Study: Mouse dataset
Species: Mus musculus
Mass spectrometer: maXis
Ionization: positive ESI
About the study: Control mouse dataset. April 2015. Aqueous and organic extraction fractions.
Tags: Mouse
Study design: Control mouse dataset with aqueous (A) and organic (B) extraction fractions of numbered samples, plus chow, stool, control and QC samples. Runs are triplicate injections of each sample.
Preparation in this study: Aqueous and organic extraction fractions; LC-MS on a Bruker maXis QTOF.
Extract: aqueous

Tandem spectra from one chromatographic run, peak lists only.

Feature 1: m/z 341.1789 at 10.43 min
341.1776, 999
317.1766, 412
335.1899, 204
301.2011, 197
211.0630, 190
319.2209, 162
223.0561, 156
318.1855, 154
95.0875, 151
111.9807, 151

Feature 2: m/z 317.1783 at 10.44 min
317.1772, 999
97.9670, 151
110.9741, 145
279.1296, 131
209.0776, 122
117.0679, 101
153.8858, 101
189.0446, 101
120.0844, 100
252.1035, 98

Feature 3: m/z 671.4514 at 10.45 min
341.1770, 999
317.1781, 523
342.1799, 338
335.1895, 231
319.1923, 161
359.1857, 156
337.1989, 143
318.1795, 132
320.1945, 124
671.4589, 116

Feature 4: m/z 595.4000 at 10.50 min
317.1776, 999
335.1873, 592
318.1787, 190
337.2022, 168
301.1985, 118
336.1955, 106
194.1627, 88
200.2245, 79
319.1852, 78
227.8774, 75

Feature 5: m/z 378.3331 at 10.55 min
378.3321, 999
216.9852, 246
317.1783, 214
129.0795, 187
301.1996, 174
135.1183, 173
95.0844, 165
144.9644, 155
269.2256, 153
91.0577, 130

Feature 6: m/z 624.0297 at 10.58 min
622.0287, 999
540.0054, 110
477.9890, 52
558.0147, 43
393.9689, 37
624.0326, 33
455.9855, 22
475.9945, 22
415.9706, 22

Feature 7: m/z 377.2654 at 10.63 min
311.1868, 999
293.1776, 511
329.1982, 227
121.1006, 116
377.2699, 113
294.1875, 98
315.1836, 58
312.1917, 55
112.0262, 52
375.2872, 52

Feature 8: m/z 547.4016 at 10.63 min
311.1880, 999
293.1781, 688
329.1990, 409
312.1915, 254
545.4019, 110
294.1834, 95
207.9956, 76
313.1909, 66
330.2010, 52
461.2598, 50

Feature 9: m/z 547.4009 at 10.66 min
311.1878, 999
293.1768, 804
329.1971, 397
294.1774, 363
312.1896, 231
545.4047, 170
330.2013, 167
319.1959, 124
194.0022, 109
339.2211, 109

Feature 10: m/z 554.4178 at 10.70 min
376.2720, 999
244.1490, 838
112.0279, 634
339.2184, 460
321.2095, 289
223.0471, 268
376.7745, 265
131.0006, 230
377.2734, 143
395.2420, 125

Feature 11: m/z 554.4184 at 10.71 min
244.1499, 999
376.2728, 763
112.0270, 575
376.7727, 430
339.2198, 403
223.0493, 236
321.2093, 199
131.0006, 183
377.2745, 154
149.0113, 123

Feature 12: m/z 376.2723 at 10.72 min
339.2180, 999
131.0009, 598
321.2091, 592
223.0484, 488
112.0277, 427
357.2309, 183
340.2236, 179
149.0121, 177
244.1510, 131
322.2101, 129

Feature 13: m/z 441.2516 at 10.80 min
339.2194, 999
321.2083, 537
357.2279, 312
340.2271, 219
322.2149, 181
311.1950, 139
337.2072, 128
137.0207, 114
178.0173, 98
102.0104, 96

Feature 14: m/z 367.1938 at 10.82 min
367.1929, 999
209.0464, 99
317.1972, 95
249.0720, 84
231.0618, 79
171.1188, 77
340.2217, 77
325.2391, 72
165.0248, 70
193.0469, 69

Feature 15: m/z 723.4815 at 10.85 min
367.1925, 999
368.1960, 232
369.2064, 106
385.2010, 89
184.0748, 76
373.2060, 73
701.4564, 60
175.1482, 50
702.4424, 48
105.0704, 39

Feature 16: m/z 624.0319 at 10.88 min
622.0286, 999
540.0048, 114
477.9883, 55
558.0162, 40
343.1946, 35
393.9707, 29
475.9913, 28
624.0317, 27
455.9874, 26
415.9704, 24

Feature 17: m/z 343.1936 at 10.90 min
343.1925, 999
319.1941, 923
337.2027, 742
153.0229, 266
321.2244, 249
303.2092, 233
167.0332, 228
338.2027, 228
161.0150, 212
152.0642, 193

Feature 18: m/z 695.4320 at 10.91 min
367.1921, 999
339.2875, 428
368.1976, 362
379.2849, 242
343.1931, 232
337.1648, 175
337.2084, 124
506.3586, 100
385.2046, 89
349.2044, 87

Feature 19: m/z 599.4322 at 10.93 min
337.2040, 999
319.1937, 767
338.2076, 273
355.2129, 129
320.1960, 121
321.1986, 31
339.2039, 29
356.2203, 27
323.1920, 25
337.3221, 20

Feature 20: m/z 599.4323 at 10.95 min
337.2040, 999
319.1936, 711
338.2073, 192
320.1970, 126
355.2153, 79
356.2201, 35
339.2105, 28
321.2262, 23
321.1998, 22
335.1863, 20

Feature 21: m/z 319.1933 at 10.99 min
319.1935, 999
147.1157, 131
110.9743, 107
121.1036, 104
109.0998, 103
119.0810, 103
97.9671, 96
135.1155, 96
263.2363, 96
239.0870, 89

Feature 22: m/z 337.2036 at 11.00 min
337.2042, 999
170.9941, 571
319.1908, 519
189.0041, 444
172.9892, 330
140.9949, 322
185.0102, 289
169.0248, 271
225.0406, 271
167.0112, 268

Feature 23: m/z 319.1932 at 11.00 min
319.1932, 999
175.1470, 171
149.0606, 116
93.0709, 96
189.1567, 85
147.0048, 84
110.9733, 83
203.0998, 78
161.1374, 77
227.0910, 75

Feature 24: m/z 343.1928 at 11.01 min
337.2035, 999
319.1929, 809
303.2125, 221
321.2306, 200
119.0180, 154
161.1265, 141
133.0990, 131
320.1978, 130
151.1111, 127
171.0395, 117

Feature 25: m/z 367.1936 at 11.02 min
337.2043, 999
319.1930, 726
320.1938, 260
367.1939, 249
338.2063, 148
355.2136, 117
342.1921, 79
341.1853, 73
321.1937, 72
159.0462, 70

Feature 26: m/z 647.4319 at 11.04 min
367.1927, 999
368.1959, 277
343.1905, 232
369.2008, 69
587.4484, 56
337.1986, 55
319.1966, 51
475.2859, 48
271.9610, 46
313.1764, 46

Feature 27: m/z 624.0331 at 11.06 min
622.0287, 999
540.0059, 139
343.1933, 66
558.0136, 44
477.9877, 41
624.0341, 35
475.9936, 33
393.9700, 31
455.9876, 29
361.2033, 20

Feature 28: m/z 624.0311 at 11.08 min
622.0292, 999
540.0048, 122
477.9895, 60
558.0166, 48
343.1929, 45
393.9685, 32
475.9920, 30
455.9858, 30
413.9765, 28
624.0333, 28

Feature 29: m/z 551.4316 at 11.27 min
313.2043, 999
295.1924, 902
331.2145, 712
314.2058, 231
332.2205, 226
294.2275, 190
257.2420, 181
345.2036, 176
303.7322, 173
319.1888, 163

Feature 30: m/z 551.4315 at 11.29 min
313.2044, 999
295.1932, 825
331.2166, 427
257.2471, 246
332.2176, 145
314.2031, 119
319.1921, 109
333.2191, 104
337.2124, 102
349.2181, 99

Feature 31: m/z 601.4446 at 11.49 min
339.2186, 999
337.2035, 725
321.2090, 712
319.1934, 396
357.2283, 234
340.2224, 219
320.2004, 133
338.2103, 116
355.2173, 103
339.2826, 86

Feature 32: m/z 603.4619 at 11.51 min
339.2186, 999
321.2091, 726
340.2216, 242
357.2297, 218
319.1927, 214
337.2031, 210
322.2110, 121
358.2298, 77
320.2010, 69
323.2145, 55

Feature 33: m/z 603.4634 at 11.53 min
339.2189, 999
321.2087, 655
340.2210, 173
357.2294, 145
337.2044, 109
319.1940, 105
322.2122, 86
358.2336, 68
323.2107, 44
320.1948, 35

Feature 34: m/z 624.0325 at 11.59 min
622.0284, 999
540.0051, 141
558.0141, 63
477.9881, 58
393.9712, 38
475.9924, 33
624.0304, 28
455.9869, 27
331.9533, 26

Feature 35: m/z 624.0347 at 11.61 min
622.0287, 999
540.0046, 133
477.9892, 53
558.0170, 46
475.9949, 37
393.9720, 37
624.0317, 34
455.9860, 29
413.9773, 27
541.0070, 26

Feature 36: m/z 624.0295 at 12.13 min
622.0283, 999
540.0048, 116
477.9859, 46
558.0129, 40
624.0334, 31
475.9922, 24
455.9861, 23

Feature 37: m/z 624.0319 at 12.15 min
622.0291, 999
540.0063, 129
558.0161, 48
477.9894, 47
393.9698, 36
475.9940, 33
624.0316, 28
455.9839, 27
413.9791, 24
289.9445, 22

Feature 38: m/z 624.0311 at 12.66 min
622.0295, 999
540.0054, 103
477.9891, 50
558.0178, 38
624.0330, 31
475.9937, 30
393.9710, 30
331.9541, 26
413.9754, 24
455.9885, 20

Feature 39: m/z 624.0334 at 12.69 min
622.0285, 999
540.0042, 104
477.9886, 46
558.0170, 39
393.9704, 31
475.9931, 28
455.9852, 25
624.0320, 23
415.9710, 23
331.9525, 22

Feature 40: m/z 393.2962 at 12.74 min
393.2970, 999
264.2657, 207
281.1651, 176
149.0239, 133
102.9455, 106
301.9972, 84
114.9712, 74
336.1776, 73
176.9976, 71
184.8866, 70

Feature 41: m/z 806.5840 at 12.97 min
184.0729, 999
625.5126, 190
146.9823, 166
603.5337, 153
149.1286, 128
749.5029, 126
185.0704, 116
750.5068, 84
667.5961, 72
668.6002, 70

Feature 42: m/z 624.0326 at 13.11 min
622.0286, 999
540.0041, 107
477.9878, 79
558.0175, 44
393.9691, 41
624.0322, 39
475.9919, 30
455.9872, 29
415.9730, 23
413.9774, 22

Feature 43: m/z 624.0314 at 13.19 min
622.0282, 999
540.0051, 114
477.9881, 65
558.0144, 49
393.9702, 47
455.9863, 33
475.9933, 32
415.9702, 30
624.0339, 27
331.9545, 25

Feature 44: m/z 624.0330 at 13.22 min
622.0278, 999
540.0027, 126
477.9884, 48
558.0141, 41
455.9867, 30
393.9711, 27
475.9929, 26
624.0323, 26
541.0066, 23
415.9700, 21

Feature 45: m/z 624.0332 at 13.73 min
622.0283, 999
540.0050, 122
477.9887, 71
558.0158, 55
475.9934, 47
624.0314, 35
455.9852, 35
393.9695, 29
413.9777, 25
541.0079, 21

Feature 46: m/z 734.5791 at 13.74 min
184.0714, 999
90.9829, 216
184.1296, 113
594.5832, 100
339.2901, 98
185.0771, 97
190.8951, 97
598.7026, 97
651.3979, 94
446.7615, 92

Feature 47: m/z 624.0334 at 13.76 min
622.0286, 999
540.0061, 146
477.9894, 51
558.0134, 43
475.9920, 39
455.9874, 31
624.0300, 27
393.9684, 23

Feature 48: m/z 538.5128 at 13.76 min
264.2677, 999
265.2707, 266
282.2772, 197
252.2668, 179
283.2797, 57
520.5095, 46
502.5003, 39
266.2768, 33
247.2401, 31
253.2724, 31

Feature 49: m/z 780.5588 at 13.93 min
184.0716, 999
387.2791, 274
637.5591, 258
387.3051, 252
361.2737, 206
575.5199, 188
721.4938, 184
146.9803, 182
577.5013, 162
641.5650, 156

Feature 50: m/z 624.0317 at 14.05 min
622.0281, 999
540.0054, 158
477.9888, 64
558.0170, 54
393.9724, 32
475.9934, 31
624.0318, 29
541.0062, 24
455.9873, 24
413.9732, 21

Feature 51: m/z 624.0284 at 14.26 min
622.0282, 999
540.0057, 136
558.0152, 61
477.9872, 59
475.9934, 44
393.9707, 41
624.0345, 33
455.9849, 22
331.9546, 21
415.9731, 20

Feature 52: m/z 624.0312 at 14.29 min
622.0279, 999
540.0052, 121
477.9872, 45
558.0161, 43
393.9683, 26
624.0305, 22
475.9929, 21
541.0071, 21

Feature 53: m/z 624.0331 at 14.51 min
622.0283, 999
540.0028, 128
477.9876, 50
558.0176, 46
624.0317, 34
475.9921, 32
393.9709, 32
455.9861, 27
413.9761, 27
331.9557, 22

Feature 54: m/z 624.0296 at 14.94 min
622.0278, 999
540.0059, 139
477.9909, 52
331.9496, 51
558.0161, 38
415.9773, 35
287.9439, 33
455.9858, 33
413.9731, 32
475.9913, 31

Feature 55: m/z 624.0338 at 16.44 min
622.0284, 999
540.0048, 130
477.9886, 48
558.0133, 43
475.9938, 31
624.0303, 31
415.9754, 29
455.9859, 26
393.9668, 26
413.9769, 23

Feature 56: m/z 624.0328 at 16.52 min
622.0285, 999
540.0045, 119
477.9894, 49
558.0140, 49
393.9696, 38
624.0324, 31
475.9922, 31
415.9713, 25
413.9766, 24
455.9847, 23

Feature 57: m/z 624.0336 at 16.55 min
622.0288, 999
540.0051, 113
477.9887, 42
455.9856, 30
558.0138, 28
624.0314, 26
475.9923, 25
393.9692, 24

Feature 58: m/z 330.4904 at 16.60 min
190.8732, 999
172.8618, 994
208.8811, 799
202.8699, 431
246.8593, 428
200.8674, 376
226.8928, 293
264.8683, 273
156.8679, 260
254.8840, 250

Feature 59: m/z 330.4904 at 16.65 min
172.8609, 999
190.8713, 984
208.8828, 545
226.8938, 425
200.8678, 412
202.8728, 412
246.8653, 325
264.8702, 310
236.8803, 270
218.8629, 261

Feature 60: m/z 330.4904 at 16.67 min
172.8617, 999
190.8714, 764
208.8821, 745
226.8941, 501
200.8672, 316
246.8602, 283
162.8744, 258
202.8698, 255
236.8737, 240
218.8642, 212
